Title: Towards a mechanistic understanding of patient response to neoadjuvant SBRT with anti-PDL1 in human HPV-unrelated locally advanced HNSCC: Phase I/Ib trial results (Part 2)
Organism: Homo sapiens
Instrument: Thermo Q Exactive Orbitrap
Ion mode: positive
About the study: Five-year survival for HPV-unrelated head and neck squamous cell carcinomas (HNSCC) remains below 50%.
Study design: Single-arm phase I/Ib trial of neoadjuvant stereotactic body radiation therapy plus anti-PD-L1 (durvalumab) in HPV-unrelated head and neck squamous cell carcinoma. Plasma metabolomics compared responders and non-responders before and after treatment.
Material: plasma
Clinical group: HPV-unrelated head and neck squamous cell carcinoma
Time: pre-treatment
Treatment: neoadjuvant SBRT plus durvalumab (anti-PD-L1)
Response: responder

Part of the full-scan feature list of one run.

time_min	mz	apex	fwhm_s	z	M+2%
0.04	250.147	2.0e4	7	-	-
0.05	211.130	2.0e4	2	-	-
0.06	135.080	2.1e4	7	-	-
0.06	110.060	1.9e4	4	-	-
0.07	153.139	2.1e4	4	-	-
0.07	101.079	2.0e4	2	-	-
0.07	127.112	1.9e4	3	-	-
0.07	135.101	1.8e4	3	-	-
0.08	110.522	9.9e4	4	-	-
0.08	111.080	1.9e4	3	-	-
0.09	205.107	2.7e4	5	-	-
0.09	202.012	2.5e4	8	-	-
0.09	86.079	2.0e4	4	-	-
0.09	367.991	1.8e4	2	-	-
0.09	173.117	1.8e4	3	-	-
0.09	192.061	1.7e4	3	-	-
0.09	136.022	1.7e4	2	-	-
0.09	157.974	1.6e4	6	-	-
0.11	160.097	1.9e4	5	-	-
0.11	129.054	2.1e4	5	-	-
0.11	97.969	2.1e4	6	-	-
0.11	87.100	1.7e4	3	-	-
0.12	101.011	2.8e4	7	-	-
0.12	252.174	2.2e4	11	-	-
0.12	123.117	2.2e4	31	-	-
0.12	207.985	2.0e4	5	-	-
0.12	129.091	1.9e4	4	-	-
0.12	159.945	1.9e4	3	-	-
0.12	187.984	1.8e4	3	-	-
0.12	174.112	1.8e4	6	-	-
0.12	126.128	2.2e4	13	-	-
0.12	105.110	2.0e4	2	-	-
0.13	142.097	1.9e4	4	-	-
0.13	159.965	1.9e4	5	-	-
0.14	234.170	2.5e4	3	-	-
0.14	119.014	1.8e4	4	-	-
0.14	76.076	1.7e4	3	-	-
0.15	200.991	2.7e4	8	-	-
0.15	185.154	2.0e4	5	-	-
0.15	87.004	1.9e4	3	-	-
0.16	155.002	2.9e4	6	-	-
0.16	271.226	1.9e4	3	-	-
0.16	211.131	1.7e4	3	-	-
0.17	109.515	5.5e4	19	-	-
0.17	201.991	1.9e4	8	-	-
0.17	121.966	2.0e4	3	-	-
0.18	166.004	2.2e4	14	-	-
0.19	156.997	2.6e4	7	-	-
0.19	125.060	2.1e4	17	-	-
0.19	173.081	1.7e4	2	-	-
0.21	160.097	1.8e4	4	-	-
0.21	110.522	8.7e4	29	-	-
0.21	112.520	6.1e4	9	-	-
0.21	168.016	2.6e4	11	-	-
0.21	122.096	2.4e4	15	-	-
0.21	307.889	2.4e4	5	-	-
0.21	100.112	2.3e4	9	-	-
0.21	115.095	2.2e4	6	-	-
0.21	193.034	2.2e4	9	-	-
0.21	250.147	2.1e4	8	-	-
0.21	241.216	2.1e4	10	-	-
0.21	151.075	2.0e4	6	-	-
0.21	240.987	1.8e4	3	-	-
0.21	136.022	1.7e4	4	-	-
0.22	166.943	2.6e4	2	-	-
0.22	189.997	2.6e4	30	-	-
0.22	129.054	2.5e4	10	-	-
0.22	153.998	2.4e4	2	-	-
0.22	125.529	2.3e4	18	-	-
0.22	182.948	2.3e4	12	-	-
0.22	154.936	2.3e4	15	-	-
0.22	164.006	2.2e4	21	-	-
0.22	116.082	2.1e4	8	-	-
0.23	176.927	2.1e4	16	-	-
0.25	126.055	2.4e4	27	-	-
0.25	145.980	2.3e4	12	-	-
0.25	181.993	2.1e4	7	-	-
0.25	197.001	2.0e4	6	-	-
0.25	223.096	1.6e4	3	-	-
0.25	157.994	3.4e4	4	-	-
0.25	230.982	2.3e4	16	-	-
0.25	91.028	2.2e4	3	-	-
0.25	135.117	2.1e4	26	-	-
0.25	85.028	2.0e4	9	-	-
0.25	127.112	1.7e4	4	-	-
0.25	89.035	1.5e4	3	-	-
0.26	200.991	2.6e4	10	-	-
0.26	198.001	2.0e4	3	-	-
0.26	97.065	2.5e4	27	-	-
0.26	234.170	2.2e4	7	-	-
0.26	101.011	2.0e4	3	-	-
0.26	201.991	1.8e4	4	-	-
0.27	297.897	2.4e4	10	-	-
0.27	211.131	2.2e4	3	-	-
0.27	209.153	2.2e4	17	-	-
0.27	159.965	2.1e4	3	-	-
0.27	326.937	1.9e4	4	-	-
0.27	173.081	1.9e4	4	-	-
0.27	173.117	1.8e4	10	-	-
0.27	76.076	1.8e4	3	-	-
0.28	253.070	2.9e4	4	-	-
0.28	132.035	2.6e4	11	-	-
0.28	159.962	2.1e4	7	-	-
0.28	173.956	1.8e4	3	-	-
0.28	157.974	1.7e4	2	-	-
0.29	116.524	2.1e4	5	-	-
0.29	185.153	2.0e4	8	-	-
0.29	118.978	2.0e4	5	-	-
0.29	137.964	1.8e4	2	-	-
0.29	164.995	1.7e4	7	-	-
0.29	101.079	1.6e4	3	-	-
0.30	122.547	9.1e4	8	-	-
0.30	207.985	1.9e4	21	-	-
0.31	174.112	1.5e4	4	-	-
0.32	202.012	2.3e4	6	-	-
0.32	153.998	2.1e4	4	-	-
0.32	100.112	1.9e4	5	-	-
0.32	165.091	1.8e4	7	-	-
0.34	99.014	6.6e4	8	-	-
0.34	200.996	2.6e4	28	-	-
0.34	119.014	2.2e4	8	-	-
0.34	211.131	2.0e4	6	-	-
0.34	121.966	1.9e4	10	-	-
0.34	250.147	1.9e4	3	-	-
0.34	217.959	1.7e4	3	-	-
0.35	129.054	2.6e4	5	-	-
0.35	155.003	2.4e4	4	-	-
0.35	159.083	1.9e4	13	-	-
0.35	200.012	1.7e4	4	-	-
0.35	163.998	1.6e4	4	-	-
0.35	76.076	1.8e4	4	-	-
0.35	133.927	1.8e4	5	-	-
0.36	306.891	2.1e4	6	-	-
0.36	141.006	1.9e4	3	-	-
0.36	85.040	1.6e4	6	-	-
0.37	112.519	5.4e4	3	-	-
0.37	97.040	2.4e4	29	-	-
0.37	86.079	1.7e4	2	-	-
0.37	112.076	1.7e4	3	-	-
0.37	156.997	3.1e4	3	-	-
0.37	151.075	2.6e4	7	-	-
0.37	85.028	2.3e4	15	-	-
0.37	188.997	2.3e4	10	-	-
0.37	126.128	2.1e4	11	-	-
0.37	172.018	2.0e4	16	-	-
0.37	174.112	1.7e4	11	-	-
0.37	127.112	1.7e4	3	-	-
0.38	173.080	2.1e4	13	-	-
0.39	114.967	2.2e4	9	-	-
0.39	241.216	2.0e4	8	-	-
0.39	232.154	2.1e4	15	-	-
0.39	436.342	2.0e4	6	-	-
0.39	105.110	1.9e4	7	-	-
0.39	137.133	1.7e4	3	-	-
0.40	203.994	2.6e4	7	-	-
0.40	125.529	2.5e4	9	-	-
0.40	297.897	2.3e4	10	-	-
0.40	252.174	2.1e4	12	-	-
0.40	181.993	2.0e4	5	-	-
0.40	199.001	1.9e4	3	-	-
0.40	326.937	1.9e4	7	-	-
0.40	187.984	1.9e4	8	-	-
0.40	135.080	1.9e4	9	-	-
0.40	168.016	1.8e4	5	-	-
0.41	99.014	5.4e4	3	-	-
0.41	113.107	2.6e4	23	-	-
0.41	116.082	2.2e4	6	-	-
0.41	118.978	2.0e4	3	-	-
0.41	101.011	2.0e4	9	-	-
0.42	112.520	6.0e4	11	-	-
0.42	213.185	2.4e4	3	-	-
0.42	137.096	2.4e4	16	-	-
0.42	75.063	1.8e4	4	-	-
0.42	129.091	1.7e4	4	-	-
0.42	177.123	1.7e4	2	-	-
0.44	138.980	1.9e4	2	-	-
0.44	128.971	1.6e4	2	-	-
0.45	200.991	2.4e4	10	-	-
0.46	159.965	2.0e4	13	-	-
0.46	110.060	1.8e4	6	-	-
0.47	99.014	5.5e4	5	-	-
0.48	213.185	1.8e4	5	-	-
0.48	121.966	1.8e4	4	-	-
0.48	111.080	1.8e4	5	-	-
0.48	166.004	1.6e4	5	-	-
0.48	260.006	1.6e4	5	-	-
0.48	156.997	2.9e4	6	-	-
0.48	119.957	2.3e4	15	-	-
0.48	151.075	2.1e4	7	-	-
0.48	138.480	1.9e4	4	-	-
0.49	91.028	2.6e4	12	-	-
0.49	116.082	2.5e4	5	-	-
0.49	101.011	2.3e4	4	-	-
0.49	129.054	2.3e4	7	-	-
0.49	137.964	2.0e4	5	-	-
0.49	206.988	1.9e4	3	-	-
0.49	197.117	1.7e4	5	-	-
0.49	129.139	1.6e4	4	-	-
0.49	188.997	2.4e4	9	-	-
0.49	145.980	2.4e4	10	-	-
0.49	253.070	2.3e4	14	-	-
0.49	173.030	2.1e4	3	-	-
0.49	156.102	1.9e4	3	-	-
0.49	202.012	1.9e4	4	-	-
0.49	214.988	1.9e4	4	-	-
0.49	183.138	1.7e4	4	-	-
0.49	100.024	1.6e4	8	-	-
0.50	100.112	1.7e4	3	-	-
0.51	234.170	2.0e4	7	-	-
0.51	122.096	1.9e4	6	-	-
0.51	138.980	1.8e4	2	-	-
0.52	112.076	2.1e4	8	-	-
0.53	211.130	2.2e4	3	-	-
0.53	173.117	1.9e4	8	-	-
0.53	118.065	1.7e4	3	-	-
0.53	137.133	1.5e4	4	-	-
0.55	171.138	2.0e4	3	-	-
0.55	154.936	1.9e4	2	-	-
0.55	114.967	2.3e4	2	-	-
0.56	180.950	1.7e5	1	-	-
0.56	167.963	1.5e5	1	-	-
0.56	182.947	1.5e5	1	-	-
0.56	171.959	7.0e4	1	-	-
0.56	89.507	3.1e5	2	-	-
0.56	151.950	3.1e5	2	-	-
0.56	153.948	2.0e5	2	-	-
0.57	184.003	3.5e5	3	-	-
0.57	158.981	3.2e5	3	-	-
0.57	271.916	2.7e5	1	-	-
0.57	198.010	2.6e5	3	-	-
0.57	216.018	2.2e5	3	-	-
0.57	288.938	1.9e5	2	-	-
0.57	312.942	1.5e5	2	-	-
0.57	136.062	1.4e5	2	-	-
0.57	489.853	1.3e5	2	-	-
0.57	225.029	1.1e5	2	-	-
0.57	325.019	1.0e5	2	-	-
0.57	177.051	1.4e5	2	-	-
0.57	361.892	1.2e5	2	-	-
0.57	108.067	6.7e4	1	-	-
0.58	147.031	1.4e5	2	-	-
0.58	92.041	1.2e5	2	-	-
0.58	71.529	1.1e5	2	-	-
0.58	442.878	3.3e5	3	-	-
0.58	274.914	2.9e5	3	-	-
0.58	279.924	2.7e5	3	-	-
0.58	133.968	2.6e5	3	-	-
0.58	170.041	2.3e5	2	-	-
0.58	197.041	2.2e5	3	-	-
0.58	251.929	1.9e5	3	-	-
0.58	263.946	1.9e5	2	-	-
0.58	170.046	1.8e5	2	-	-
0.58	249.945	1.8e5	2	-	-
0.58	182.962	1.7e5	3	-	-
0.58	161.014	1.6e5	2	-	-
0.58	302.003	1.6e5	2	-	-
0.58	455.909	1.5e5	2	-	-
0.58	174.995	1.2e5	2	-	-
0.58	144.992	1.2e5	3	-	-
0.58	200.937	1.2e5	2	-	-
0.58	188.023	1.1e5	2	-	-
0.58	106.037	1.1e5	2	-	-
0.58	459.856	1.0e5	3	-	-
0.59	218.983	3.0e5	3	-	-
0.59	103.532	1.8e5	3	-	-
0.59	68.982	1.8e5	2	-	-
0.59	168.025	1.6e5	2	-	-
0.59	124.544	1.5e5	3	-	-
0.59	235.952	1.4e5	2	-	-
0.59	439.932	1.4e5	2	-	-
0.59	244.946	1.3e5	2	-	-
0.59	136.008	3.0e5	2	-	-
0.59	89.545	2.8e5	3	-	-
0.59	127.003	2.7e5	2	-	-
0.59	86.993	2.3e5	3	-	-
0.59	72.028	2.2e5	2	-	-
0.59	139.527	2.1e5	2	-	-
0.59	142.071	2.1e5	3	-	-
0.59	394.973	1.9e5	2	-	-
0.59	195.062	1.9e5	2	-	-
0.59	244.085	1.7e5	3	-	-
0.59	309.974	1.6e5	2	-	-
0.59	133.976	1.6e5	3	-	-
0.59	211.039	1.6e5	2	-	-
0.59	231.971	1.5e5	2	-	-
0.59	330.931	1.5e5	2	-	-
0.59	299.963	1.4e5	2	-	-
0.59	572.835	1.2e5	2	-	-
0.59	302.936	1.0e5	3	-	-
0.60	328.897	3.5e5	3	-	-
0.60	229.937	3.5e5	3	-	-
0.60	410.951	3.4e5	3	-	-
0.60	101.053	3.4e5	3	-	-
0.60	346.908	3.4e5	3	-	-
0.60	140.002	3.3e5	3	-	-
0.60	243.959	3.3e5	2	-	-
0.60	263.926	3.2e5	3	-	-
0.60	299.970	3.1e5	3	-	-
0.60	80.988	3.0e5	3	-	-
0.60	375.873	2.8e5	3	-	-
0.60	159.024	2.8e5	2	-	-
0.60	155.505	2.7e5	3	-	-
0.60	315.941	2.5e5	3	-	-
0.60	377.913	2.5e5	1	-	-
0.60	231.065	2.5e5	2	-	-
0.60	105.021	2.2e5	1	-	-
0.60	260.924	2.2e5	3	-	-
0.60	175.003	2.0e5	2	-	-
0.60	106.023	1.9e5	3	-	-
0.60	174.991	1.8e5	3	-	-
0.60	115.028	1.8e5	3	-	-
0.60	222.899	1.7e5	3	-	-
0.60	158.012	1.6e5	3	-	-
0.60	177.007	1.6e5	3	-	-
0.60	170.009	1.6e5	3	-	-
0.60	203.059	1.5e5	3	-	-
0.60	145.017	1.4e5	3	-	-
0.60	212.032	1.4e5	3	-	-
0.60	325.459	1.4e5	2	-	-
0.60	155.013	1.4e5	3	-	-
0.60	75.032	1.2e5	2	-	-
0.60	146.165	1.2e5	2	-	-
0.60	183.098	1.2e5	2	-	-
0.61	515.859	3.4e5	2	-	-
0.61	115.086	3.2e5	3	-	-
0.61	300.963	3.2e5	2	-	-
0.61	284.937	3.1e5	1	-	-
0.61	398.426	3.1e5	1	-	-
0.61	93.015	3.0e5	3	-	-
0.61	111.549	3.0e5	3	-	-
0.61	186.019	3.0e5	3	-	-
0.61	104.532	2.8e5	2	-	-
0.61	437.911	2.7e5	1	-	-
0.61	211.478	2.7e5	2	-	-
0.61	321.939	2.7e5	2	-	-
0.61	92.024	2.6e5	3	-	-
0.61	588.813	2.5e5	1	-	-
0.61	146.499	2.5e5	3	-	-
0.61	126.983	2.4e5	3	-	-
0.61	158.049	2.4e5	3	-	-
0.61	91.528	2.0e5	4	-	-
0.61	236.921	1.9e5	2	-	-
0.61	140.015	1.8e5	2	-	-
0.61	190.965	1.7e5	2	-	-
0.61	173.078	1.7e5	3	-	-
0.61	406.414	1.7e5	2	-	-
0.61	117.022	1.6e5	3	-	-
0.61	85.515	1.6e5	3	-	-
0.61	218.910	1.5e5	3	-	-
0.61	119.995	1.3e5	3	-	-
0.61	106.991	1.3e5	2	-	-
0.61	157.005	1.3e5	3	-	-
0.61	134.012	1.2e5	3	-	-
0.61	114.026	9.8e4	3	-	-
0.61	678.796	3.3e5	1	-	-
0.61	300.915	3.0e5	2	-	-
0.61	278.892	2.2e5	3	-	-
0.61	93.024	2.0e5	3	-	-
0.61	134.991	1.9e5	3	-	-
0.61	111.537	1.8e5	3	-	-
0.61	346.880	1.6e5	1	-	-
0.61	218.222	1.4e5	2	-	-
0.61	88.953	1.4e5	3	-	-
0.61	74.975	1.4e5	3	-	-
0.61	100.529	9.4e4	4	-	-
0.62	538.876	3.5e5	1	-	-
0.62	292.914	2.6e5	1	-	-
0.62	570.828	2.4e5	1	-	-
0.62	177.996	2.1e5	2	-	-
0.62	804.804	2.0e5	2	-	-
0.62	202.228	1.9e5	3	-	-
0.62	826.802	3.5e5	1	-	-
0.62	674.851	2.3e5	1	-	-
0.62	306.893	2.2e5	2	-	-
0.62	224.927	2.0e5	1	-	-
0.62	894.791	1.8e5	1	-	-
0.62	206.954	1.6e5	2	-	-
0.62	321.034	1.4e5	1	-	-
0.62	442.868	1.1e5	1	-	-
0.62	129.052	7.8e4	2	-	-
0.63	155.079	3.5e5	2	-	-
0.63	156.042	3.2e5	2	-	-
0.63	270.977	2.9e5	2	-	-
0.63	612.881	2.8e5	1	-	-
0.63	175.144	2.4e5	3	-	-
0.63	456.844	2.2e5	1	-	-
0.63	748.855	1.8e5	1	-	-
0.63	665.860	1.5e5	1	-	-
0.63	524.832	1.3e5	1	-	-
0.63	313.035	3.3e5	2	-	-
0.63	201.088	1.7e5	3	-	-
0.63	183.110	1.7e5	2	-	-
0.63	193.035	1.7e5	2	-	-
0.63	381.023	1.6e5	1	-	-
0.63	317.115	1.5e5	3	-	-
0.63	245.048	1.5e5	2	-	-
0.63	343.025	1.5e5	1	-	-
0.63	286.951	1.3e5	1	-	-
0.64	301.141	3.5e5	4	-	-
0.64	396.871	3.3e5	2	-	-
